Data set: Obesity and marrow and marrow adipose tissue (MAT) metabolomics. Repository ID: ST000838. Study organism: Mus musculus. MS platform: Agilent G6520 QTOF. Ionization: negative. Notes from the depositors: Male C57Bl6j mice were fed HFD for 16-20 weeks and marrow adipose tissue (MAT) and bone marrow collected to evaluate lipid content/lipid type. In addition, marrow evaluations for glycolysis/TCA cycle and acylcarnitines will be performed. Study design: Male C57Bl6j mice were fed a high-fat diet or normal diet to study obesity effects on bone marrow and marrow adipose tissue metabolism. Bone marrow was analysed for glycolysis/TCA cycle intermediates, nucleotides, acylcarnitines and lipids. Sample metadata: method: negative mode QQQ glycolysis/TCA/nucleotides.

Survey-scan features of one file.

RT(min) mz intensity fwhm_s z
18.10 337.902 1.5e3 142 -
18.13 270.936 1.6e3 6 -
18.30 331.108 1.4e3 6 -
18.30 309.106 1.3e3 8 -
18.31 121.031 2.4e3 15 -
18.33 165.021 1.7e3 19 -
18.35 330.923 2.5e3 25 -
18.35 504.295 2.0e3 63 -
18.45 112.938 1.7e3 14 -
18.45 329.093 1.4e3 13 -
18.46 332.816 1.6e3 12 -
18.46 177.861 1.6e3 12 -
18.48 255.830 3.8e3 20 -
18.48 258.838 3.7e3 14 -
18.48 260.838 2.2e3 15 -
18.48 334.815 2.0e3 12 -
18.50 180.860 3.0e3 15 -
18.50 336.816 2.7e3 14 -
18.50 338.815 2.0e3 12 -
18.50 254.839 1.9e3 11 -
18.50 333.813 1.8e3 18 -
18.50 182.861 1.8e3 14 -
18.50 179.860 1.7e3 13 -
18.50 162.893 1.3e3 10 -
18.51 257.827 3.9e3 17 -
18.51 256.838 2.5e3 9 -
18.51 335.812 2.0e3 15 -
18.51 252.840 1.9e3 13 -
18.51 178.860 1.9e3 13 -
18.51 260.840 1.7e3 10 -
18.51 259.825 1.4e3 20 -
18.53 174.861 1.8e3 13 -
18.53 176.860 1.7e3 16 -
18.55 309.103 1.5e3 40 -
18.56 504.298 1.7e3 13 -
18.61 331.102 1.3e3 15 -
18.70 416.272 1.3e3 137 -
18.70 532.316 1.3e3 70 -
18.71 329.096 1.5e3 86 -
18.71 389.125 1.3e3 34 -
18.73 671.338 1.6e3 298 -
18.73 119.018 1.3e3 24 -
18.75 365.892 1.3e3 28 -
18.75 471.261 1.3e3 105 -
18.85 332.921 1.4e3 9 -
18.90 331.107 1.6e3 33 -
18.91 491.273 1.4e3 134 -
18.93 490.284 1.9e3 127 -
18.93 447.273 1.4e3 10 -
18.96 276.054 1.4e3 53 -
18.98 517.284 1.9e3 201 -
18.98 531.303 1.4e3 52 -
18.99 473.270 1.8e3 80 -
19.08 505.285 1.8e3 28 -
19.09 250.985 1.9e3 10 -
19.11 446.243 1.4e3 47 -
19.16 212.932 1.3e3 20 -
19.19 418.232 1.4e3 137 -
19.28 331.103 1.4e3 10 -
19.29 134.896 3.8e3 27 -
19.29 194.910 1.9e3 16 -
19.29 136.893 1.5e3 30 -
19.29 445.247 1.3e3 35 -
19.33 257.822 3.2e3 125 -
19.34 433.299 4.6e3 407 -
19.39 463.270 3.9e3 512 -
19.41 370.872 1.8e3 156 1
19.44 505.280 2.1e3 19 -
19.44 434.300 1.8e3 211 -
19.46 256.240 1.5e3 40 -
19.46 447.271 1.3e3 72 1
19.48 490.285 2.0e3 94 -
19.49 407.283 3.9e3 417 -
19.53 504.298 1.9e3 14 -
19.56 531.306 1.3e3 44 -
19.59 317.097 1.4e3 43 -
19.62 635.360 2.1e3 459 -
19.62 261.060 1.4e3 86 -
19.62 176.048 1.4e3 9 -
19.64 505.286 1.5e3 8 -
19.67 446.242 1.6e3 31 -
19.74 637.347 1.3e3 172 -
19.76 388.140 1.6e3 6 -
19.76 326.024 1.4e3 157 -
19.77 504.300 2.0e3 15 -
19.79 499.283 1.5e3 105 -
19.79 491.274 1.3e3 86 -
19.84 487.286 1.2e4 580 -
19.84 444.244 2.8e3 517 -
19.89 473.271 2.1e3 110 -
19.89 671.338 1.4e3 195 -
19.92 461.272 9.0e3 524 -
19.92 446.242 1.5e3 188 -
19.92 486.262 1.4e3 6 -
19.96 259.924 1.5e3 229 -
19.99 462.272 2.8e3 360 -
19.99 331.106 1.5e3 103 -
20.01 505.284 2.0e3 199 -
20.01 419.214 1.4e3 33 -
20.06 489.281 6.0e3 588 -
